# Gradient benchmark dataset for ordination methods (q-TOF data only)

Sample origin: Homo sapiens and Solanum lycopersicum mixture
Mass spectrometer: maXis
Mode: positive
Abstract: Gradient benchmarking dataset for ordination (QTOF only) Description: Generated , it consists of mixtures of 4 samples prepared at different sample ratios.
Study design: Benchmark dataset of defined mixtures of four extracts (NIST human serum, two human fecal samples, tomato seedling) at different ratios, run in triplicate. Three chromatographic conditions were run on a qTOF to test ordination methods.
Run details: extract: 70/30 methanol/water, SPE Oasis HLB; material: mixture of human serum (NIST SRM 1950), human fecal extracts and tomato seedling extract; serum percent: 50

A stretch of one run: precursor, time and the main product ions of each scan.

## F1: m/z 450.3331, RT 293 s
107.087:165 133.102:252 135.119:188 145.101:165 147.116:260 149.131:192 158.084:336 159.117:186 161.134:321 175.116:157 175.148:372 177.124:200 187.150:270 189.127:157 189.163:186 199.150:158 201.166:805 211.152:164 213.162:199 215.180:764 229.161:207 238.147:192 254.204:166 321.258:571 339.267:999 340.271:239 414.299:964 415.301:271

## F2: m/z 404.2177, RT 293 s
79.059:32 85.030:48 93.070:125 97.024:33 105.071:999 106.066:41 111.045:120 116.955:35 119.054:62 121.065:449 130.046:33 131.090:35 134.993:33 146.106:36 150.957:45 159.113:46 165.096:35 177.010:55 213.088:35 232.982:32 245.038:39 311.948:42

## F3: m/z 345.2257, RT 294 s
105.037:47 145.053:45 146.059:321 147.057:170 161.073:118 162.060:86 170.059:101 171.065:48 173.073:44 184.076:209 185.076:158 186.074:40 187.090:136 198.093:51 199.088:90 200.093:42 201.068:65 201.103:129 205.064:61 206.069:159 216.070:41 219.077:218 240.233:112 284.202:355 285.198:999 286.196:107 299.206:42 300.215:51

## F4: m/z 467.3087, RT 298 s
131.087:397 157.099:230 165.095:184 173.136:184 174.078:209 175.151:214 234.122:181 247.161:214 253.190:207 255.209:441 273.232:190 300.249:179 329.208:186 359.255:218 365.263:999 366.267:325 367.331:221 381.311:186 389.266:481 393.090:190 397.233:179 407.274:830

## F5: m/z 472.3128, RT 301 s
103.039:184 119.088:212 121.103:198 123.112:230 131.082:196 203.122:177 205.121:248 215.179:492 217.159:179 337.199:184 397.270:999 398.282:207 407.329:177

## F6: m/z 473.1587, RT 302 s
119.089:512 123.120:564 137.101:591 149.095:999 159.114:642 187.147:571 193.026:500 199.113:597 215.162:662 221.092:506 286.147:512 295.149:707 297.150:500 351.019:584 361.148:694 397.270:552 454.296:707 471.309:778

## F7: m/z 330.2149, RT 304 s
112.076:55 123.044:207 124.049:44 131.042:53 149.063:110 166.128:45 170.154:55 171.116:57 175.044:100 175.078:52 175.113:92 177.094:65 181.101:72 185.062:58 186.226:193 188.169:346 189.169:74 201.091:59 203.108:80 239.179:67 302.216:63 328.266:55 328.320:999

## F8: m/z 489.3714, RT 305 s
107.087:104 133.102:111 147.121:161 149.133:147 159.118:102 161.138:149 163.112:222 163.151:124 165.129:115 173.133:136 175.150:204 177.164:249 185.136:119 187.149:456 189.167:502 199.149:124 201.167:673 203.181:197 205.160:999 206.163:167 207.171:168 215.184:112 219.176:360 407.329:497 408.335:159 425.341:144 435.324:96 453.331:125

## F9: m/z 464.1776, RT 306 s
121.101:126 145.103:95 161.110:271 161.137:272 178.052:125 201.088:379 216.109:112 246.139:131 254.111:149 255.114:142 256.122:388 257.129:314 258.141:138 268.125:254 269.129:110 270.142:999 271.141:249 272.152:143 282.141:520 296.159:188 297.167:130 298.137:95 298.170:109 314.248:203 332.258:444 333.267:105 386.183:154 389.267:115

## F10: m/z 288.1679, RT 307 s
133.103:62 135.045:999 136.050:114 138.094:243 139.092:25 140.110:33 151.109:23 152.110:38 161.057:30 161.132:26 166.125:31 185.041:24 231.061:25

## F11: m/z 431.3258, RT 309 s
91.056:87 107.088:127 109.103:83 119.088:110 133.103:156 145.103:98 147.117:213 148.126:78 159.118:310 161.137:90 171.116:187 173.136:258 175.113:131 199.148:105 201.163:74 213.167:81 215.181:93 253.196:915 254.197:121 255.213:171 269.195:87 271.206:999 272.208:217 281.230:140 283.240:85 289.215:288 299.239:125 300.245:77

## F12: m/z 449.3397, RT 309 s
121.105:63 133.103:44 143.084:39 145.102:127 147.118:61 157.102:52 159.117:82 161.133:50 173.137:88 177.097:42 177.126:40 183.118:46 195.121:40 213.169:68 251.187:52 253.198:412 254.203:65 255.204:52 269.188:68 271.206:999 272.211:210 285.221:50 287.202:85 288.211:45 289.216:367 290.216:110 395.300:57 413.299:149

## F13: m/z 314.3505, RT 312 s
119.088:111 149.142:121 174.190:402 179.078:183 186.222:999 187.228:169

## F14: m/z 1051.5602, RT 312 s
91.040:50 97.027:148 115.040:125 127.039:179 133.050:106 145.051:365 155.072:90 163.062:383 223.060:61 241.069:76 259.081:99 271.207:178 272.203:57 289.219:442 290.220:58 295.104:324 296.103:75 301.270:49 325.114:193 397.312:97 415.322:999 416.320:115 433.330:960 434.335:372 435.338:82 595.383:154 596.383:45 622.017:83

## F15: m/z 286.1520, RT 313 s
115.056:173 135.045:213 136.047:21 143.050:167 151.099:27 159.046:38 171.045:155 172.052:21 173.060:81 201.023:34 201.056:999 202.060:108

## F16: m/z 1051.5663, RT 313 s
97.026:73 115.037:95 133.054:98 134.055:64 145.050:419 163.060:553 201.129:60 243.079:66 253.193:110 271.209:225 272.204:96 283.247:69 289.213:357 290.220:181 295.103:414 325.117:322 359.258:54 397.307:104 415.258:74 415.318:957 416.324:252 433.329:999 434.332:291 451.262:83 559.372:58 595.381:72 596.378:65 622.025:52

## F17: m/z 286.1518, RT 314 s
115.055:225 116.059:23 135.045:265 136.047:25 143.050:246 144.054:34 151.101:29 159.045:66 171.046:214 172.049:28 173.061:87 201.056:999 202.059:130

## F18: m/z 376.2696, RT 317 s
124.086:21 125.071:69 126.056:87 191.115:35 208.144:222 209.130:671 210.114:79 210.132:76 218.129:310 219.112:123 260.147:46 274.187:27 275.177:341 276.179:64 292.203:879 293.188:492 294.189:77 302.186:999 303.188:204 304.193:32 343.226:74 357.288:28 358.247:61

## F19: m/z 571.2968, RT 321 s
135.046:27 173.061:48 201.056:646 202.060:68 286.143:999 287.148:280 339.169:21 367.169:25

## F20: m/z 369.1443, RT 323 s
117.035:110 135.044:21 136.053:106 137.060:54 145.030:725 146.035:84 149.061:78 151.076:55 161.061:214 162.063:22 177.056:999 178.062:65 179.064:23 193.064:22 219.066:44 221.063:64 225.092:108 253.086:189 254.092:57 285.111:117 286.117:26

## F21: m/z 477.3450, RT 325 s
91.059:43 123.057:42 123.121:38 133.109:37 141.066:999 142.067:64 143.074:40 147.109:35 149.104:47 151.075:71 166.082:45 171.081:42 175.157:40 184.076:42 190.138:54 226.905:36 233.072:50 337.199:40 417.305:149 447.245:44 475.305:192

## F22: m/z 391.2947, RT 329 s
105.071:91 107.087:134 109.103:95 119.087:110 133.103:158 135.119:89 143.086:97 145.102:711 147.118:242 149.134:274 159.118:198 161.135:101 163.150:95 185.135:163 187.149:104 199.149:377 201.165:280 213.166:261 215.181:277 227.145:98 227.180:205 245.156:106 309.258:999 310.260:191 319.241:130 337.254:211 355.263:501 356.267:90

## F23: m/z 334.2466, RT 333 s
86.100:350 87.100:105 93.072:168 97.000:93 112.075:190 119.089:125 123.046:999 129.069:76 131.087:80 132.090:78 189.102:120 210.190:100 224.202:111 245.116:74 249.141:90 331.221:187

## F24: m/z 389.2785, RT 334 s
105.071:119 119.084:224 121.102:131 145.101:410 147.116:859 157.105:194 159.117:288 161.132:237 173.133:175 185.135:191 197.130:236 199.148:416 201.167:144 209.135:110 211.154:336 213.165:243 215.183:136 229.160:225 239.191:100 245.158:103 265.199:178 307.246:218 325.253:999 326.259:226 335.235:189 353.245:243 354.245:130 371.257:172

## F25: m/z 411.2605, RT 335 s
97.068:565 117.077:458 133.096:476 147.118:577 149.137:571 161.139:731 169.102:999 171.115:547 197.138:464 199.146:595 201.169:470 215.139:565 225.159:512 235.134:541 263.155:618 295.241:494 331.216:559 337.195:731 339.237:470 375.118:642 395.300:940 409.230:630

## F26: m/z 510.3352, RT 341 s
107.086:119 121.101:148 135.118:228 136.041:170 147.118:202 149.134:171 154.054:161 159.118:194 161.135:133 163.112:117 177.130:150 187.150:112 191.145:119 201.165:442 215.182:397 218.084:268 229.159:154 229.196:130 236.093:999 237.098:112 243.178:156 250.109:150 276.124:159 321.260:225 339.267:402 340.271:146 492.311:494 493.312:164

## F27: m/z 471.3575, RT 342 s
107.087:174 119.087:161 121.101:145 133.103:182 135.117:219 145.103:273 147.116:210 149.136:148 159.117:260 161.135:203 163.115:131 163.147:124 173.135:154 175.148:320 177.164:356 184.074:121 187.149:586 189.165:417 199.147:157 201.166:999 202.171:242 203.180:209 205.162:598 207.175:129 213.166:135 223.171:213 262.254:159 407.332:171

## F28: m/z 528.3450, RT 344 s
109.103:187 133.104:213 135.118:330 136.040:287 147.119:444 149.136:293 154.052:270 159.119:229 161.134:194 175.149:180 177.127:239 189.166:245 201.167:340 203.144:178 211.149:221 215.181:637 217.160:226 218.083:331 229.162:483 229.196:231 236.093:951 243.210:181 297.256:208 321.258:624 339.267:838 382.198:192 492.308:999 493.317:252

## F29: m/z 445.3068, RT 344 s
105.071:154 121.066:181 125.096:132 145.102:164 161.096:146 163.113:156 165.129:321 169.102:135 171.118:149 173.098:237 181.124:219 183.139:153 185.133:155 197.131:135 215.142:140 227.143:403 245.156:173 265.159:318 283.170:247 301.180:320 311.199:142 313.215:187 331.226:325 391.263:144 409.273:670 410.278:140 427.283:999 428.288:304

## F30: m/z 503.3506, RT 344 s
109.101:80 135.119:104 145.104:107 149.137:98 161.101:130 163.150:225 171.118:84 173.132:121 174.137:100 175.152:138 177.165:109 187.151:105 189.126:206 189.165:370 191.142:108 191.180:141 201.166:163 203.136:111 203.179:999 204.180:207 205.197:109 219.214:78 249.188:81 393.312:195 439.318:128 440.324:119 457.335:109 501.349:217

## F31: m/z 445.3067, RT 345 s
109.065:168 121.066:180 125.097:119 145.103:118 159.082:117 161.098:139 165.129:262 173.098:263 181.123:229 183.120:135 183.138:148 185.134:168 197.132:104 215.143:124 227.145:278 245.154:187 265.160:239 283.169:229 295.205:109 301.179:274 311.201:191 313.217:143 331.227:271 391.264:201 409.274:582 410.277:142 427.284:999 428.287:284

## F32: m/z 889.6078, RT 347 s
227.142:25 277.195:26 295.209:58 313.212:38 331.227:303 332.232:106 409.275:46 410.272:28 427.281:209 428.288:60 445.294:999 446.297:271 447.304:73

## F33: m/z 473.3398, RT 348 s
95.088:100 105.071:87 105.112:101 107.085:77 121.101:177 133.101:134 135.119:80 136.063:157 139.051:237 143.089:108 149.131:170 173.132:215 175.148:187 176.161:118 177.163:999 178.050:88 178.166:130 184.075:156 186.078:83 187.150:485 189.166:250 193.085:88 196.062:77 211.146:87 219.140:308 233.156:107 261.185:138 380.217:83

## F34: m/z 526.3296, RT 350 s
109.103:38 145.102:356 147.117:93 149.133:140 159.117:77 161.135:61 163.150:40 173.131:37 185.135:59 187.150:55 199.149:175 201.165:97 213.165:88 215.181:129 227.145:66 227.179:87 245.155:87 255.179:39 259.166:48 309.259:999 310.262:268 319.242:74 327.267:40 337.254:258 338.256:56 355.263:377 356.268:132 373.272:50

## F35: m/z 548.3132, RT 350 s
104.107:207 107.090:165 112.095:82 117.072:95 146.986:169 147.122:83 148.120:81 191.110:91 356.263:94 362.166:171 413.259:260 431.221:325 512.278:208 513.271:132 528.310:79 530.291:999 531.282:267 532.286:118 533.298:86

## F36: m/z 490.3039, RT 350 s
104.053:47 104.108:469 109.104:58 146.984:313 147.113:61 153.050:80 165.100:43 175.012:45 178.044:106 184.076:121 196.063:200 227.141:47 229.196:59 240.100:49 256.125:47 285.241:445 286.248:41 372.254:56 387.201:40 421.165:37 431.219:999 432.222:184 433.222:50 470.319:50 472.309:175 487.348:49 488.359:44

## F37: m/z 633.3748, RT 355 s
85.028:575 119.086:500 121.105:314 130.049:297 130.088:999 131.086:687 134.107:388 144.106:923 145.103:588 147.121:286 148.102:408 153.046:378 161.133:426 164.036:695 171.103:314 173.134:750 185.097:319 211.152:494 212.164:357 213.166:307 217.123:284 274.112:281 281.225:332 411.250:406 456.317:591 472.350:350 504.314:396 595.397:276

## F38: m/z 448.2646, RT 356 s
86.008:134 91.057:92 95.076:88 105.073:155 119.086:226 131.015:90 131.085:94 132.012:999 133.013:97 133.103:131 147.120:142 157.103:95 158.106:79 160.045:90 165.126:85 171.114:109 175.113:80 177.090:82 187.156:87 192.034:238 196.063:81 255.212:95 342.231:166 343.233:89 388.232:359 389.234:92 402.247:337 448.261:155

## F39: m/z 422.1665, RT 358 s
201.082:34 242.111:82 255.115:27 256.126:89 257.131:43 270.141:999 271.145:175 282.138:30 284.157:249 285.155:58 298.170:20 300.112:26 328.147:50 342.162:90 343.169:37 344.179:82 345.180:36 405.320:36

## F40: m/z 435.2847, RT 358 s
105.071:230 116.013:245 143.101:208 153.127:218 162.026:313 163.024:223 171.122:203 191.105:233 237.223:210 275.200:200 295.158:443 295.203:198 321.180:298 331.225:338 333.242:255 357.240:275 375.252:999 376.262:571 381.313:215 433.257:771

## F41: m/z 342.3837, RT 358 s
163.076:353 184.210:474 186.220:999 202.225:874 240.230:368 297.851:302 328.156:321

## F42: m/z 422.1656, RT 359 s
201.083:40 242.111:67 243.114:22 254.111:24 256.125:106 257.131:40 270.141:999 271.144:170 282.143:31 284.156:226 285.162:49 328.144:23 342.160:93 343.169:20 344.176:104 345.181:29

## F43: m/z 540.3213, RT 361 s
79.049:55 86.099:106 95.062:56 104.106:265 124.997:53 135.113:65 146.986:68 184.075:999 185.076:71 251.064:70 258.057:55 279.046:59 335.253:111 339.226:64 425.117:67 481.231:433 482.240:58

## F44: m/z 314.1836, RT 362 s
103.055:211 104.059:77 130.075:42 131.050:999 132.053:90 135.045:109 138.093:156 149.062:73 156.084:85 161.060:163 162.058:43 171.090:42 192.140:40 201.092:93 202.097:43 229.090:57 244.049:43

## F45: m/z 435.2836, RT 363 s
135.122:215 147.043:99 185.134:127 213.170:179 215.179:96 219.134:129 221.154:111 243.213:97 273.228:148 295.152:388 309.128:156 318.278:150 321.165:171 333.239:999 334.247:216 335.179:139 335.256:93 357.249:288 357.271:314 358.257:238 375.255:537 376.257:95 379.179:109 396.232:93 413.236:390 414.243:166 431.247:536 432.248:101

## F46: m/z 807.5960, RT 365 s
357.278:58 415.282:999 416.285:239 417.287:35 433.293:104 434.296:30

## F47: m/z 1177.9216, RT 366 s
339.268:63 357.279:999 358.283:245 359.287:30 375.289:140 376.292:32 785.594:54 786.596:24

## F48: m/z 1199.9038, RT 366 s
415.282:999 416.286:246 417.287:36 433.292:115 434.296:28 807.573:89 808.580:41

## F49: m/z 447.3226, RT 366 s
105.070:126 133.102:347 145.101:245 157.102:128 159.119:311 161.133:135 171.118:112 173.134:478 175.113:131 185.134:156 187.149:457 195.119:151 199.149:147 211.150:138 215.145:185 225.167:124 239.181:156 241.196:117 255.209:114 279.213:293 297.223:536 315.233:999 316.235:299 333.244:213 411.289:837 412.291:275 429.300:754 430.302:187

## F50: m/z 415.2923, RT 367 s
95.086:63 107.087:170 119.090:105 121.096:66 133.102:135 135.118:73 136.041:69 145.105:109 147.120:96 160.119:71 161.137:78 165.091:90 175.146:68 176.153:105 199.148:63 213.164:77 215.188:101 221.158:68 229.194:95 289.210:64 355.260:84 357.278:297 359.281:88 395.216:80 397.321:66 397.344:67 398.324:84 413.265:999

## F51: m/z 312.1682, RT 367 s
103.052:41 112.079:24 115.056:35 131.050:143 138.092:66 141.071:800 142.075:68 159.044:41 160.052:26 161.061:34 164.114:29 169.066:999 170.070:72 185.061:23 187.075:28 197.060:364 198.065:36 199.077:202 200.078:40 227.072:360 228.076:58
